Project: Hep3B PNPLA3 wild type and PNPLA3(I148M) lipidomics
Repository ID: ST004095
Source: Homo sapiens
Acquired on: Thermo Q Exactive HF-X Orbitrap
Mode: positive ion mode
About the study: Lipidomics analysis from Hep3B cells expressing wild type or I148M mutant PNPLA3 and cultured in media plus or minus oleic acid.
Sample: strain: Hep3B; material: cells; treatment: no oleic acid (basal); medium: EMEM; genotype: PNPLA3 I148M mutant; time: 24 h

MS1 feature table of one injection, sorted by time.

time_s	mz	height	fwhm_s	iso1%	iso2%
563	1410.0427	6.2e5	9	-	-
563	704.4077	5.4e5	18	-	-
563	710.5294	5.4e5	14	133	-
563	680.5451	5.1e5	9	-	-
563	1587.0475	5.0e5	5	-	-
563	724.4917	2.1e6	8	42	-
563	760.5804	9.3e5	258	-	-
563	788.4753	6.0e5	18	-	-
564	874.5574	1.4e6	10	50	-
564	794.4926	1.2e6	17	-	-
564	727.0064	7.0e5	15	-	-
565	1408.0369	1.5e6	15	71	-
565	698.5557	1.4e6	10	48	-
565	814.5305	1.0e6	8	42	-
565	708.5324	1.0e6	19	-	-
566	662.4751	6.8e6	8	40	12
566	649.5182	2.5e6	8	39	-
566	880.5850	2.3e6	11	57	-
566	909.5469	1.1e6	8	-	-
566	792.4918	9.8e5	11	-	-
566	521.4562	7.8e5	10	-	-
566	720.5377	6.7e5	9	-	-
567	1458.0514	9.9e5	10	71	-
567	715.5088	6.2e5	22	-	-
567	752.0135	5.3e5	6	-	-
568	926.5742	3.2e6	10	63	18
568	214.3957	9.5e5	41	-	-
569	1434.0512	1.1e6	14	-	-
569	724.7957	5.6e5	7	-	-
570	1485.0717	8.2e5	16	-	-
570	793.4953	5.7e5	11	-	-
570	736.3481	5.5e5	5	-	-
571	682.4804	5.3e5	5	-	-
572	1435.0547	1.1e6	16	48	-
572	1460.0644	9.2e5	25	-	-
572	888.4953	6.5e5	14	-	-
572	623.5025	2.0e6	10	-	-
572	830.4986	1.2e6	10	-	-
572	831.5008	1.1e6	6	31	-
572	730.6563	6.7e5	11	-	-
572	1418.0165	6.0e5	6	-	-
572	770.4973	6.0e5	15	-	-
573	566.4180	3.5e6	8	34	-
573	677.5587	2.1e6	13	50	-
573	549.4873	1.8e6	6	46	-
573	734.4727	7.8e5	6	-	-
574	571.4726	1.5e6	5	-	-
574	1484.0657	7.8e5	19	-	-
574	801.5956	5.5e5	12	-	-
575	608.4644	2.5e6	14	32	-
575	1442.0198	7.2e5	16	-	-
576	730.6366	7.7e5	20	51	-
576	731.6022	7.1e5	24	-	-
576	857.5139	6.4e5	8	-	-
576	856.5106	6.4e5	9	-	-
577	852.5572	2.8e6	9	56	-
577	730.4613	2.1e6	24	-	-
577	730.4769	2.1e6	21	-	-
577	743.5408	1.8e6	42	-	-
577	547.4718	1.6e6	7	45	-
577	769.4974	1.2e6	19	-	-
577	576.5067	1.0e6	10	-	-
577	814.5614	9.0e5	7	-	-
577	820.5085	8.4e5	14	-	-
577	784.5664	7.7e5	15	-	-
577	700.5259	7.6e5	16	-	-
577	710.4734	7.0e5	7	65	-
578	730.6143	2.2e6	27	-	-
578	780.6380	1.2e6	8	-	-
578	924.2694	6.7e5	7	79	-
578	833.5761	5.2e5	22	-	-
578	703.5384	5.2e5	30	-	-
579	774.5721	1.3e6	30	-	-
579	1461.0700	7.0e5	23	-	-
579	736.5465	5.6e5	21	-	-
580	768.4931	2.5e6	21	-	-
580	1511.0846	7.7e5	17	-	-
580	227.0702	9.7e5	257	-	-
581	731.6177	1.1e6	27	-	-
581	1589.0645	8.7e5	10	86	-
581	730.1789	6.0e5	21	-	-
581	726.5417	5.5e5	11	-	-
582	881.5148	4.1e6	6	49	12
582	812.5451	1.0e6	7	52	-
582	1518.0522	8.6e5	8	-	-
582	775.5768	8.0e5	22	-	-
582	1735.0859	7.7e5	4	118	-
582	897.4817	5.2e5	6	-	-
583	1249.7380	2.2e6	7	60	-
583	1040.6731	2.0e6	7	61	25
583	798.5629	1.8e6	11	51	-
583	736.3461	1.3e6	6	-	-
583	724.7949	1.3e6	12	42	-
583	766.5954	1.1e6	16	42	-
583	731.4651	9.6e5	24	-	-
583	761.5330	9.4e5	9	41	-
583	721.5862	8.4e5	8	-	-
583	774.2158	6.1e5	13	-	-
583	737.3595	6.1e5	5	-	-
583	290.2687	5.3e5	38	-	-
584	597.4876	6.0e6	7	39	-
584	1227.7571	5.2e6	6	73	29
584	788.5221	4.2e6	10	53	15
584	523.4721	2.4e6	6	29	-
584	1244.7827	2.4e6	7	62	25
584	1468.0380	1.8e6	8	75	41
584	1597.0308	1.7e6	6	104	61
584	325.2736	1.7e6	13	28	-
584	1476.0060	1.4e6	5	74	38
584	340.2927	1.3e6	12	-	-
584	214.3937	1.2e6	7	-	-
584	778.5635	1.1e6	5	-	-
584	1762.1026	6.9e5	4	-	-
585	750.5636	2.9e6	11	46	12
585	760.4873	2.5e6	9	44	-
585	1623.0485	1.3e6	7	108	60
585	1519.0560	8.8e5	7	48	-
585	690.5042	8.3e5	9	-	-
585	708.5532	8.2e5	8	-	-
585	712.5132	8.0e5	5	-	-
585	1443.0234	6.0e5	16	-	-
586	730.4400	6.8e5	7	-	-
586	580.4704	5.3e5	18	-	-
587	816.5740	1.4e6	14	43	-
587	823.5489	8.8e5	12	-	-
588	711.5406	5.5e6	13	48	14
588	840.5741	4.0e6	11	42	15
588	1787.1168	7.1e5	7	109	74
588	387.2891	1.3e6	12	41	-
588	923.4968	8.2e5	8	-	-
588	363.2890	7.9e5	18	-	-
588	1615.0786	7.6e5	8	90	47
588	571.4614	6.3e5	27	-	-
589	907.5309	4.0e6	9	56	-
589	838.5569	1.3e6	7	65	-
589	702.5354	1.0e6	62	-	-
590	929.5123	6.7e5	7	-	-
590	770.5308	5.3e5	6	-	-
591	764.5209	5.7e6	7	42	-
591	697.4860	9.4e5	6	-	-
591	736.3446	8.2e5	10	-	-
592	756.6341	1.1e6	10	-	-
592	651.5347	9.6e5	11	-	-
593	814.5367	1.3e6	9	55	-
593	928.5923	1.1e6	10	63	-
593	756.6178	7.9e5	9	-	-
593	878.6215	6.9e5	10	-	-
594	282.2789	5.4e5	22	-	-
595	806.4952	2.1e6	8	50	-
595	800.5899	9.8e5	14	81	-
595	720.4940	9.4e5	8	-	-
595	762.5620	6.7e5	10	55	-
596	742.5377	3.5e6	41	-	-
596	721.5018	2.5e6	9	38	-
596	722.5334	1.7e6	9	52	-
596	756.4879	1.6e6	11	31	-
596	743.4828	1.4e6	7	31	-
596	756.4754	1.4e6	12	50	-
596	794.5075	1.0e6	11	53	-
596	762.6741	6.9e5	9	-	-
597	738.5304	5.5e6	6	39	-
597	719.5715	2.3e6	8	49	-
597	790.5303	5.3e5	12	-	-
597	764.5470	2.7e6	7	-	-
597	826.5955	9.4e5	36	44	-
597	708.5372	6.7e5	7	-	-
598	573.4880	1.6e6	7	41	-
600	686.5571	1.3e6	9	48	-
600	722.5700	1.2e6	13	-	-
600	832.5106	1.1e6	8	-	-
601	602.5228	6.2e5	8	-	-
602	715.5734	1.9e6	15	50	-
602	1530.0631	9.6e5	6	-	-
602	1514.0440	8.4e5	7	82	-
603	818.5087	5.5e6	13	52	21
603	214.3963	2.0e6	15	-	-
603	1472.0664	1.5e6	7	85	-
603	870.5231	1.3e6	12	-	-
603	747.5180	1.1e6	13	-	-
603	1591.0753	1.0e6	5	-	-
603	781.1599	9.7e5	10	-	-
603	410.2553	8.0e5	12	-	-
603	521.5124	6.9e5	5	-	-
604	882.5988	2.6e6	12	62	-
604	1510.0822	2.2e6	7	67	-
604	1192.3107	1.7e6	7	110	-
604	799.5289	1.6e6	6	77	-
604	864.5073	1.5e6	10	-	-
604	780.9705	1.5e6	12	49	-
604	803.0373	1.4e6	12	-	-
604	1484.0681	1.1e6	11	106	-
604	771.5209	1.0e6	4	-	-
604	1565.0671	7.5e5	7	-	-
604	1528.0632	6.7e5	5	-	-
605	774.2147	6.2e6	9	-	-
605	786.9716	6.0e6	9	-	-
605	787.9861	3.1e6	9	-	-
605	775.2046	2.9e6	9	-	-
605	824.5916	2.8e6	14	47	-
605	788.5461	2.4e6	6	58	-
605	1536.1004	2.3e6	9	80	56
605	1181.8174	1.4e6	7	62	-
605	786.5600	1.0e6	12	-	-
605	776.1959	9.5e5	10	-	-
605	785.5634	7.6e5	8	-	-
605	836.5456	2.7e6	13	-	-
605	1498.0863	2.6e6	11	87	-
605	791.5441	2.2e6	11	85	-
605	1582.0825	1.9e6	8	104	61
605	780.1566	1.9e6	13	-	-
605	1804.2243	9.7e5	5	-	-
605	1552.0689	5.9e5	6	-	-
606	520.5083	2.5e6	6	-	-
606	1006.6687	1.8e6	10	71	-
606	409.7537	1.4e6	14	-	-
606	780.7337	1.1e6	16	-	-
606	1566.0697	6.1e5	9	-	-
607	1041.7020	3.4e6	8	45	-
608	1586.1153	4.1e6	10	98	59
608	1046.6582	2.0e6	11	70	-
608	837.5445	1.8e6	12	-	-
609	828.5511	7.1e6	14	63	-
609	1541.0537	1.3e6	11	71	-
609	799.9140	1.1e6	12	-	-
609	844.5261	1.0e6	11	-	-
609	845.5295	9.4e5	12	-	-
610	814.5585	2.2e6	9	42	-
610	723.5158	1.4e6	8	-	-
610	524.5036	1.1e6	8	-	-
610	201.6388	5.2e5	12	-	-
611	810.5796	1.3e6	15	-	-
611	201.6433	5.8e5	9	-	-
612	721.5481	3.0e6	27	-	-
612	1456.0377	2.6e6	8	93	-
612	786.5295	2.2e6	5	43	-
612	732.6711	1.3e6	6	-	-
612	813.3079	1.1e6	12	-	-
612	1468.0407	1.1e6	7	133	67
612	302.7931	7.5e5	31	-	-
612	571.4614	6.7e5	24	-	-
612	703.5424	6.1e5	13	-	-
613	850.6044	8.7e5	21	-	-
614	847.6021	2.4e6	5	46	-
614	1487.0291	1.6e6	5	71	-
614	1544.0699	5.2e6	13	96	55
614	760.4865	4.9e6	6	45	-
614	840.5761	4.7e6	6	59	-
614	570.5464	2.3e6	6	55	-
614	385.2734	2.2e6	8	33	-
614	1494.0548	1.9e6	9	113	55
614	744.4108	1.3e6	7	-	-
614	823.5488	1.2e6	5	-	-
614	367.3205	9.9e5	6	-	-
614	1566.0533	5.9e5	6	-	-
615	341.3048	2.2e6	6	-	-
615	1524.0998	7.2e5	7	-	-
616	676.4907	2.5e6	10	53	-
616	866.5895	1.9e6	9	65	-
616	689.5263	6.3e5	20	-	-
617	1482.0526	1.8e6	12	-	-
617	1571.0875	1.6e6	11	47	-
617	772.5146	6.5e5	13	-	-
617	658.5968	6.0e5	19	-	-
617	747.5197	5.1e5	7	-	-
618	861.5473	2.7e6	6	53	-
618	664.5265	1.7e6	20	49	-
618	1547.0815	1.7e6	13	53	-
618	1508.0679	1.0e6	10	-	-
618	762.5078	9.5e5	8	-	-
618	748.5488	7.6e5	8	-	-
618	527.4344	6.8e5	17	-	-
618	794.5064	6.3e5	7	-	-
619	878.5747	7.0e6	7	54	18
619	1522.0752	1.4e6	11	-	-
619	802.4729	9.4e5	5	-	-
619	438.3785	7.4e5	8	-	-
619	696.4959	6.7e5	7	-	-
619	1510.0789	6.1e5	5	-	-
620	786.5019	7.1e6	8	37	14
620	1513.0435	2.1e6	8	112	66
620	1483.0566	1.9e6	10	60	-
620	1570.0842	1.8e6	10	-	-
620	771.5161	1.6e6	6	-	-
620	770.7406	1.0e6	10	-	-
620	727.6703	1.0e6	14	-	-
620	758.3786	8.1e5	10	-	-
620	577.5164	8.1e5	16	-	-
620	1533.0718	7.0e5	4	-	-
621	1539.0607	2.0e6	8	95	-
621	688.4910	2.0e6	10	36	-
621	1556.0949	1.1e6	16	-	-
621	723.5736	8.6e5	17	-	-
622	615.4868	7.4e5	17	-	-
622	625.5188	6.7e6	7	44	-
622	822.5276	3.6e6	8	49	-
622	907.5319	7.9e5	4	-	-
623	627.5341	4.1e6	11	-	-
623	492.4774	3.3e6	7	38	-
623	885.5486	2.9e6	6	71	-
623	510.4879	2.3e6	9	39	-
623	734.5333	1.5e6	10	-	-
623	532.4702	1.4e6	6	37	-
623	691.5737	1.0e6	10	-	-
623	589.5190	7.2e5	9	-	-
623	743.6766	6.6e5	11	-	-
623	607.3911	5.9e5	12	-	-
623	686.6623	5.3e5	5	-	-
624	904.5891	5.7e6	10	50	21
624	716.5680	1.8e6	10	64	-
624	698.5564	1.6e6	7	33	-
624	1555.0931	9.4e5	17	-	-
624	1557.1061	7.9e5	10	-	-
624	719.6440	6.1e5	6	-	-
624	840.5559	5.3e5	3	-	-
625	702.5070	6.4e6	9	-	-
625	702.6511	6.2e6	14	-	-
625	862.6254	4.4e6	10	53	21
625	729.6609	3.6e6	12	42	-
625	707.6054	3.0e6	16	45	-
625	887.5628	1.9e6	10	55	-
625	884.6075	1.3e6	8	47	-
625	813.4976	9.3e5	10	-	-
625	800.5909	7.2e5	12	-	-
625	729.5235	6.0e5	12	-	-
625	452.3944	5.7e5	9	-	-
625	663.6398	5.4e5	5	-	-
625	712.9418	5.1e5	5	-	-
626	755.5576	2.8e6	7	-	-
626	603.5323	1.3e6	18	53	-
626	735.5358	9.3e5	8	-	-
626	520.5088	9.0e5	10	-	-
626	928.5913	8.3e5	10	-	-
626	756.6178	7.9e5	11	-	-
626	1567.1176	7.3e5	6	80	73
626	384.3257	7.1e5	19	-	-
626	1050.6937	7.1e5	6	74	-
626	786.9678	6.5e5	7	-	-
626	758.6777	6.2e5	4	-	-
626	311.2577	5.6e5	6	-	-
626	541.4509	5.6e5	10	-	-
626	651.5344	5.5e5	7	-	-
627	797.5302	4.8e6	9	48	17
627	628.5381	1.8e6	11	-	-
627	573.4883	9.8e5	8	41	-
627	647.6455	9.4e5	12	-	-
627	723.6022	7.4e5	15	-	-
627	1519.0903	5.7e5	9	-	-
627	265.2524	5.3e5	12	-	-
627	772.5493	5.3e5	8	-	-
627	790.5916	5.0e5	7	-	-
628	816.5495	1.8e6	10	56	-
628	745.6557	1.2e6	12	50	-
628	699.6040	1.0e6	24	46	-
628	762.6740	6.6e5	15	-	-
628	1558.1075	6.5e5	10	-	-
628	868.6061	6.3e5	8	-	-
628	1582.1089	6.1e5	11	-	-
628	601.4721	5.5e5	5	-	-
628	1505.0721	5.4e5	9	96	-
628	1493.0767	5.2e5	10	-	-
629	779.5402	3.8e6	29	-	-
629	684.6113	1.1e6	33	-	-
629	859.6039	8.3e5	9	-	-
629	835.5888	7.8e5	5	-	-
629	709.6908	6.7e5	5	-	-
629	246.1011	6.4e5	13	-	-
630	790.5374	2.4e6	12	49	-
630	722.5700	8.0e5	19	-	-
630	611.5028	1.1e6	10	-	-
630	1531.0955	9.0e5	12	136	-
631	613.5194	3.7e6	6	54	-
631	748.5112	3.4e6	13	44	-
631	742.5303	2.5e6	18	-	-
631	1500.1007	1.0e6	11	92	-
631	753.5648	6.3e5	8	-	-
632	890.5756	4.9e6	6	52	21
632	873.5498	1.7e6	7	53	-
632	639.5333	1.2e6	6	-	-
632	740.5573	7.8e5	7	-	-
633	1459.1231	2.3e6	8	78	51
633	1478.1163	2.3e6	6	85	40
633	1455.0900	1.6e6	6	68	-
633	916.5906	1.4e6	10	-	-
633	599.5034	9.5e5	15	-	-
633	1443.0883	6.7e5	4	-	-
634	703.7093	1.9e6	10	-	-
634	1485.1348	1.5e6	7	-	-
634	743.5340	1.3e6	7	-	-
634	391.7773	1.3e6	5	-	-
634	1076.8422	1.3e6	4	104	-
634	808.5099	7.5e5	10	-	-
635	698.1479	5.4e6	10	-	-
635	699.1406	2.3e6	7	-	-
635	1428.1262	2.1e6	7	99	50
635	703.4403	1.7e6	8	-	-
635	1433.1057	1.6e6	10	101	-
635	703.9334	1.5e6	5	-	-
635	1483.1194	1.5e6	8	-	-
636	702.6527	3.6e6	10	-	-
636	703.2347	1.9e6	10	73	-
